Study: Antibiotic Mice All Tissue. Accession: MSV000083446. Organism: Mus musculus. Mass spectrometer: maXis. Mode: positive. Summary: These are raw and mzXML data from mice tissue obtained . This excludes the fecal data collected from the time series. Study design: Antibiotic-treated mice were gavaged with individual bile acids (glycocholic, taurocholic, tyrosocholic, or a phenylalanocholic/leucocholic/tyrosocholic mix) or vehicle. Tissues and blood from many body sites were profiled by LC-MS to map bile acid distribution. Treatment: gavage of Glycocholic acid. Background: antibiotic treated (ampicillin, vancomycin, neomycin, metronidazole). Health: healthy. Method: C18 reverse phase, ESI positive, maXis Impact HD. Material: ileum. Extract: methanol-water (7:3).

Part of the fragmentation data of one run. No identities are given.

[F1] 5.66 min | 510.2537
110.0713;8
138.0522;19
167.1031;7
185.1275;8
201.1235;9
219.0655;9
254.1105;21
282.1036;10
300.1039;10
367.1996;11
395.2066;7
413.2067;48
414.2009;9
510.2543;100

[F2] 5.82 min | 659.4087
120.0797;16
129.0995;6
136.0731;14
198.1339;7
201.1230;6
215.1392;7
235.1162;9
249.0968;6
300.0638;8
301.1230;10
313.1555;7
481.3105;7
657.4530;6
659.4080;100

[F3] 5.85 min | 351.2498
95.0522;5
95.0740;4
109.0995;6
110.0682;4
123.0438;100
124.0462;14
133.1060;5
137.0617;11
212.0521;5

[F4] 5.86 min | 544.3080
120.0804;6
123.0437;30
124.0432;6
137.0587;7
147.0444;15
252.1512;7
285.1192;7
305.2444;18
306.2531;6
333.2390;100
334.2401;13
363.2238;6
369.2364;6
381.2505;8

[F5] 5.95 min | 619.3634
292.9211;7
331.9497;14
351.9528;10
391.9730;7
393.9676;20
395.9630;8
413.9677;9
415.9698;20
455.9787;24
475.9932;26
477.9846;31
540.0021;100
541.0072;7
558.0139;31

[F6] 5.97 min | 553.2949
95.0845;4
151.0751;100
152.0759;9
158.0947;5
175.0744;14
183.1113;6
191.1020;27
211.1318;5
217.0837;12
219.0925;4
299.1413;5
359.2541;8
360.2588;5
404.2365;4

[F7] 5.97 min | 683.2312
107.0833;9
116.0777;6
129.1060;8
175.1160;9
187.0851;6
215.1093;7
287.1348;8
299.1357;100
300.1393;24
301.1448;8
397.1046;22
488.3402;14
622.0176;17
681.4529;6

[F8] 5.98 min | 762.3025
120.0779;14
129.1002;6
159.0928;9
184.0715;22
185.0707;7
189.1157;6
215.1420;7
217.1223;8
299.1357;36
300.1476;8
437.1883;14
475.1690;100
476.1754;22
477.1741;9

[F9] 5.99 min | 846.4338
119.0853;83
120.0875;8
135.0798;22
147.0616;4
281.1340;28
282.1408;7
415.2061;100
416.2132;27
432.2334;5
437.1902;36

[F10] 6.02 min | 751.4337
130.0639;7
131.0729;8
136.0695;10
165.1243;6
173.0926;6
173.1325;5
205.1168;7
275.1184;5
299.1310;7
437.1886;100
438.1894;14
439.2103;9
483.2655;5
622.0304;6

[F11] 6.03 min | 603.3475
120.0797;13
135.1206;11
151.0744;100
152.0772;27
153.0828;11
153.1228;11
175.0741;17
177.0869;16
189.1625;10
191.1027;52
191.1794;13
205.1204;23
327.1060;20
424.2505;22

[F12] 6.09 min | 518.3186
107.0857;12
110.0699;6
126.0210;10
159.1130;7
161.0598;6
184.0719;100
185.0776;18
199.1135;6
248.1615;5
267.1687;5
297.2186;5
310.1566;5
386.1807;7
444.2075;5

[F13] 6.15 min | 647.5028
109.0998;9
123.1170;6
137.1311;5
223.1656;4
243.2081;9
261.2179;24
262.2222;6
279.2288;100
280.2294;28
297.2374;26
298.2429;7

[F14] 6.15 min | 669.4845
110.0984;1
112.1080;1
120.0807;1
123.1143;1
127.0869;1
145.0645;1
165.0878;4
173.1280;1
240.1360;1
322.1360;1
356.0619;1
622.0302;2
667.4808;1
669.4844;100

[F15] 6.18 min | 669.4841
86.0966;5
120.0841;3
153.0383;3
164.9198;4
165.0898;8
174.0967;3
233.1602;4
275.1741;4
280.2206;5
328.1506;3
367.1514;3
421.2047;4
495.3449;3
669.4808;100

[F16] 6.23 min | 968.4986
166.1657;7
173.1273;10
184.0721;11
187.1019;9
205.0733;8
286.1327;7
426.2307;10
827.6552;7
840.3720;7
904.9539;7
924.4954;7
951.5021;8
966.6246;9
968.4952;100

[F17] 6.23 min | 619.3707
125.9902;8
353.9573;9
361.2720;7
373.9546;7
393.9669;9
413.9697;9
415.9738;12
443.3479;13
455.9834;14
475.9875;14
477.9827;29
540.0006;100
540.9962;12
558.0106;30

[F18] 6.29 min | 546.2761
86.0987;4
98.9842;6
110.0709;11
119.0832;5
123.1174;4
125.0020;4
131.0842;8
133.1004;12
145.0977;7
184.0704;100
185.0746;4
229.1164;4
361.2675;6

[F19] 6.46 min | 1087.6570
104.1063;25
184.0721;12
520.3332;100
521.3351;24
522.3436;4
542.3171;25
543.3154;6
544.3369;34
545.3317;8
566.3154;10
568.3348;71
569.3349;27
590.3185;6
1087.6564;33

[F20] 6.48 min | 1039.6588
104.1057;9
184.0742;10
502.3205;5
520.3328;100
521.3347;25
522.3373;4
542.3213;14
544.3254;5
1039.6570;15

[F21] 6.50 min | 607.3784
110.0680;9
151.0746;100
175.0736;32
176.0791;11
177.0863;6
189.1079;5
191.0981;5
203.0655;6
217.0844;32
229.0850;8
247.0923;16
291.0808;15
496.3485;7
497.3547;6

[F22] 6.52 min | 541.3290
86.0939;5
104.1046;24
123.0440;100
131.0827;5
147.0443;21
184.0716;57
189.0589;10
193.1186;6
219.0607;9
258.1071;6
347.2912;27
348.2870;7
365.3047;7
483.2416;10

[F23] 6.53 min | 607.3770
151.0736;100
152.0774;10
165.0884;14
175.0759;74
176.0760;10
177.0879;11
192.1139;7
216.0765;9
217.0826;63
247.0967;34
257.0728;8
291.0838;25
496.3491;16
497.3514;8

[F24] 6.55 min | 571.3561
104.1086;8
123.0473;6
137.0569;5
155.0120;7
175.0740;10
184.0724;100
185.0741;11
189.0892;6
216.0743;15
217.0856;27
244.1028;5
247.0979;15
291.0944;8
496.3515;9

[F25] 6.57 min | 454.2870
95.0877;7
98.9852;4
109.0999;10
155.0078;6
282.2763;38
313.2686;100
314.2723;29

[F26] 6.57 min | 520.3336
86.0947;5
104.1076;27
124.9992;8
146.9808;39
184.0712;100
185.0737;5
313.2689;37
314.2758;5
459.2347;8
520.3402;5

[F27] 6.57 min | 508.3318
104.1070;18
124.9995;10
184.0703;100

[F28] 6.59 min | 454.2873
98.9834;5
109.0982;5
173.0195;6
257.2426;4
282.2738;27
283.2803;6
313.2694;100
314.2739;24

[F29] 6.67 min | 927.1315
232.1357;10
337.2749;20
390.1959;4
485.3150;5
496.3338;100
497.3381;29
498.3369;5
518.3087;17
553.2482;10
867.4966;5
898.0914;5

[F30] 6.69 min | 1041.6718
104.1052;23
184.0674;16
478.3170;5
496.3321;100
497.3334;26
518.3077;25
519.3236;5
546.3483;82
547.3488;23
548.3535;5
1041.6732;29

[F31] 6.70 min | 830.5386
104.1050;33
184.0723;5
459.2399;40
460.2457;9
518.3134;100
519.3140;29
520.3185;7

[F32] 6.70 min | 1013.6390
104.1056;34
184.0695;5
459.2402;10
496.3335;10
497.3380;5
518.3121;100
519.3188;24
520.3254;8
1013.6453;11

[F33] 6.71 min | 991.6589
104.1054;10
184.0708;8
496.3326;100
497.3348;32
498.3357;4
991.6550;16

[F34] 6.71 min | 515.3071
104.1070;48
146.9806;8
313.2684;8
459.2408;100
478.3257;5

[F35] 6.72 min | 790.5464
104.1064;45
184.0701;8
459.2414;47
460.2430;13
518.3118;100
519.3206;32

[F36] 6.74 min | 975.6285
104.1046;8
184.0687;16
328.1864;6
356.2561;6
367.1850;6
397.2964;6
462.2935;9
488.2530;6
496.2839;13
496.3312;100
497.3381;25
498.3367;7
518.2573;6
518.3119;6

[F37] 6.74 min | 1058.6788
308.2991;4
330.1440;4
339.2835;22
462.2465;6
462.2902;27
480.3018;100
481.3129;27
482.3071;11
496.3324;13

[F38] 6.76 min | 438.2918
84.0810;5
155.0069;5
266.2791;100
267.2834;17
284.2878;17

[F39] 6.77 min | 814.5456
86.0988;6
104.1060;41
130.0824;6
132.0885;6
145.0877;6
165.0923;7
184.0715;25
227.0970;7
459.2490;47
460.2479;17
518.3180;100
519.2418;8
519.3174;30
545.3496;6

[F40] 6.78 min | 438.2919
84.0807;5
95.0851;5
98.9836;5
140.0671;4
155.0074;11
266.2789;100
267.2842;19
284.2888;22

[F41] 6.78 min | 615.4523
301.2094;20
302.2076;4
317.2061;5
319.2200;100
320.2257;18

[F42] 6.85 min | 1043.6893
104.1062;25
105.1098;5
184.0686;22
302.1115;4
352.1115;4
381.2119;4
461.3506;4
485.2666;5
522.2446;6
522.3492;100
523.3496;45
524.3480;7
544.3330;9
1043.6847;22

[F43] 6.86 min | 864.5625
104.1068;26
146.1137;4
161.1341;5
184.0695;4
485.2563;24
486.2570;10
522.3339;4
544.3313;100
545.3363;32
546.3116;7

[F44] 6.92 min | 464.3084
95.0827;7
98.9832;9
109.1028;11
141.1105;5
155.0113;8
292.2957;100
293.2947;19
310.3065;48
311.3096;14

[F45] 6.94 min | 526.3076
95.0871;5
98.9849;9
109.1036;8
110.1003;4
155.0083;6
184.0684;18
185.0701;9
280.2997;5
286.2720;4
341.2970;100
342.3019;31
354.2961;5

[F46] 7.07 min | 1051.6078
88.0339;4
106.0495;14
260.0517;4
341.3000;62
342.3045;14
421.2679;19
508.2270;6
508.2919;22
509.3024;6
526.2393;5
526.3109;100
527.3104;31
528.3163;9

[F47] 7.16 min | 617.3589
102.0534;8
105.0677;6
165.0886;10
199.0185;24
201.1200;6
243.1360;6
290.9262;6
319.2182;14
341.2917;8
441.2722;7
441.3327;100
442.3352;27
539.9927;14
617.3600;16

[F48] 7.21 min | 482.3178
98.9827;6
155.0085;7
310.3057;21
311.3082;5
341.2999;100
342.3039;25

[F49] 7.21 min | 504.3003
120.9623;9
145.9977;9
176.9901;12
195.0045;36
290.9293;6
341.3018;61
342.3040;11
364.9689;6
381.3034;8
443.2467;14
461.2574;100
462.2587;22
477.2186;5
478.2228;7

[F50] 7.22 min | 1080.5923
299.1282;5
313.1484;100
314.1553;18
341.2971;10
464.2984;5
482.3165;15
483.3189;11
599.2734;17
600.2806;8
622.0250;4

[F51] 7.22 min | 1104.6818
341.3003;26
342.3055;8
464.3099;18
465.3121;5
482.3203;100
483.3259;33
484.3334;4

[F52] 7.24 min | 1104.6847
341.2998;15
342.3000;8
464.3054;16
482.3173;100
483.3167;24

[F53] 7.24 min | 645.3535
120.0847;7
135.0048;7
137.0612;8
149.0991;7
151.0777;10
191.1032;12
199.0188;9
259.1880;7
267.2283;7
349.9396;7
431.3397;8
469.3242;100
470.3253;43
645.3470;12

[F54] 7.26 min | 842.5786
86.0951;6
104.1048;6
146.9825;7
341.2926;6
487.2712;33
488.2755;9
546.2798;6
546.3484;100
547.3531;29

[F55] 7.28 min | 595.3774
137.0577;73
138.0601;17
151.0760;10
163.0725;17
177.0887;49
191.1046;34
203.0708;14
205.1165;8
233.0761;14
234.0847;11
259.0541;9
277.0652;12
313.1515;100
466.3401;10

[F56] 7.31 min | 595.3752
137.0581;12
177.0875;11
191.1073;5
313.1498;100

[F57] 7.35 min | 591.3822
141.0172;7
151.0737;100
152.0759;7
175.0752;19
177.0885;6
191.1037;22
205.1205;11
217.0834;16
247.0901;4

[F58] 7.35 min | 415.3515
123.0806;9
151.0730;100
152.0756;7
177.0885;15
191.1033;35
192.1062;4
205.1186;9

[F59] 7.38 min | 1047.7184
104.1066;7
184.0709;7
524.3651;100
525.3687;32
526.3712;6
1047.7260;27

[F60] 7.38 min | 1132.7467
104.1059;8
184.0694;5
524.3643;100
525.3687;29
546.3525;12
547.3623;7

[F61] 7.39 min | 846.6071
104.1060;48
105.1102;5
290.2031;5
351.1421;4
385.2863;5
487.2711;40
488.2822;9
489.2822;7
524.3673;9
525.3799;5
546.2851;12
546.3439;100
547.3552;27
548.3447;6

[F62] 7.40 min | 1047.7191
104.1068;7
184.0708;5
524.3632;100
525.3682;24
526.3741;6
1047.7211;26

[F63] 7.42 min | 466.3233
82.0737;6
84.0780;5
98.9834;6
109.1004;7
155.0092;12
174.1435;5
294.3112;100
295.3150;16
301.2111;5
312.3276;19
392.2917;5

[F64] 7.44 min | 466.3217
84.0829;7
98.9873;6
142.0272;7
155.0054;10
294.3103;100
295.3154;30
312.3248;31
313.3320;5
392.2860;11
466.3213;6

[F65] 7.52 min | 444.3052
85.0314;4
91.0539;11
119.0485;17
123.0428;25
136.0743;100
137.0775;18
147.0446;13
165.0533;78
166.0609;5
182.0776;25

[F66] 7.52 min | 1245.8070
165.0555;4
165.0897;60
166.0923;21
205.1156;4
429.3670;100
430.3723;40
431.3815;4
433.3484;5
605.3911;17
606.4014;6

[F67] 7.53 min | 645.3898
162.9957;7
165.0929;9
199.0238;18
469.3600;100
470.3623;41
471.3673;8
645.3913;10

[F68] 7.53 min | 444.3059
91.0548;12
93.0689;11
109.1048;5
119.0493;24
119.0885;5
123.0427;22
127.0720;5
136.0741;100
137.0779;25
147.0417;9
147.1180;7
165.0525;59
166.0484;8
182.0794;27

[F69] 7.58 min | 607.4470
104.1052;5
135.0064;4
145.0994;6
165.0900;21
176.0815;3
184.0693;10
279.1451;4
293.2045;14
294.2076;3
337.2299;58
338.2399;13
339.2289;3
347.2202;3
607.4491;100

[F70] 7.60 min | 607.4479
104.0507;6
147.1138;9
153.1657;7
165.0900;27
171.0990;6
184.0664;6
263.1350;7
293.2061;12
321.2307;8
337.1670;10
337.2308;79
338.1899;8
338.2377;21
607.4506;100

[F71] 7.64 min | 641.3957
128.0698;6
145.0678;7
158.0893;7
165.0877;100
166.0914;17
174.1310;5
184.0681;13
191.0533;6
200.1821;6
329.1931;9
345.2364;7
456.2252;6
512.1814;6
603.3765;6

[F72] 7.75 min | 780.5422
184.0697;40
401.2613;100
402.2631;30

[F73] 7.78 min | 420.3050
91.0528;4
119.0482;12
123.0406;29
136.0737;100
137.0755;11
145.0790;6
147.0448;20
165.0521;53
166.0519;7
182.0826;9
183.0419;6
183.0808;4
204.0473;5
335.2501;5

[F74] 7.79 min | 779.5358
184.0699;24
401.2612;100
402.2622;30
403.2699;4

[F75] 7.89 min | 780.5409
146.9795;51
184.0715;100
185.0714;6
427.2676;4
575.4908;10
597.4731;20
598.4854;12
721.4626;19
722.4757;10
723.4777;6
780.5437;26

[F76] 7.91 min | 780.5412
86.0965;4
146.9796;24
184.0712;100
575.4982;4
597.4650;9
721.4755;5
723.4728;4
780.5402;10

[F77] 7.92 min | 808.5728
146.9795;45
184.0712;100
185.0720;6
465.2405;5
531.2438;10
623.4844;13
625.4780;7
626.5197;6
747.4868;8
748.4936;6
749.4944;11
750.4907;6
806.5635;12
808.5721;13

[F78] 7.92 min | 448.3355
85.0313;7
91.0544;11
93.0711;10
119.0489;20
123.0440;16
133.0982;6
136.0355;5
136.0744;100
137.0783;19
144.1018;6
147.0436;7
165.0527;38
175.1466;6
182.0788;15

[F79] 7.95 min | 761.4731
184.0713;100
185.0730;7
761.4764;48

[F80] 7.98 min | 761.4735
184.0708;100
185.0762;7
761.4747;63

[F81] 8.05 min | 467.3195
48.0019;8
113.0047;5
118.0706;5
130.0608;11
132.0805;14
146.0571;19
159.0856;19
170.0631;6
188.0676;100
189.0207;6
189.0680;25
189.1575;7
238.1119;7
345.2041;5

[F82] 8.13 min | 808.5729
86.0967;5
146.9796;31
184.0710;100
601.5166;7
623.4956;18
624.5063;8
625.5056;9
626.5102;6
747.4855;7
748.4880;5
749.5086;9
806.5510;16
808.5723;21

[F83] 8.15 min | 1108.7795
721.4729;9
722.4855;5
723.4919;5
780.5450;100
781.5451;60
782.5549;39
783.5534;9

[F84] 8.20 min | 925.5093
81.0704;6
210.0777;7
223.0384;6
251.0153;7
316.0764;5
337.2686;100
338.2727;24
339.2734;11
474.1243;5
474.2535;5
521.2882;5
544.2462;5

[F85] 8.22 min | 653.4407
349.2067;100
350.1636;4
350.2102;36
353.2607;15

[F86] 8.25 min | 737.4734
184.0720;19
285.1148;2
349.2126;3
447.3477;1
493.3608;3
594.4261;1
599.4853;2
600.5078;2
640.4221;7
641.4283;4
693.4621;3
719.4568;2
720.4783;1
737.4721;100

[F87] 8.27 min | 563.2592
109.1010;17
121.0961;12
133.1001;12
137.0922;8
147.1131;9
151.0872;8
153.1250;10
175.1428;10
193.1578;10
195.1356;8
209.1849;12
263.2231;16
561.3647;16
563.2587;100

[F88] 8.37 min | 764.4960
120.9659;5
184.0697;100
185.0745;9
666.4514;5
764.4986;26

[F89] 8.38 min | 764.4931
184.0707;100
185.0721;7
764.4906;15

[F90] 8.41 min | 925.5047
82.0733;7
119.0795;5
135.1147;5
167.1103;6
184.0676;10
297.1845;7
337.2688;100
338.2736;28
339.2693;7
427.3819;7
466.3268;6
473.2662;5
475.2734;6
922.7423;6

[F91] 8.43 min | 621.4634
307.2220;11
331.9481;11
337.2393;13
338.2314;11
393.9661;31
413.9794;22
415.9699;14
455.9802;17
475.9857;23
477.9754;30
539.9995;100
541.0026;17
558.0046;44
621.4615;69
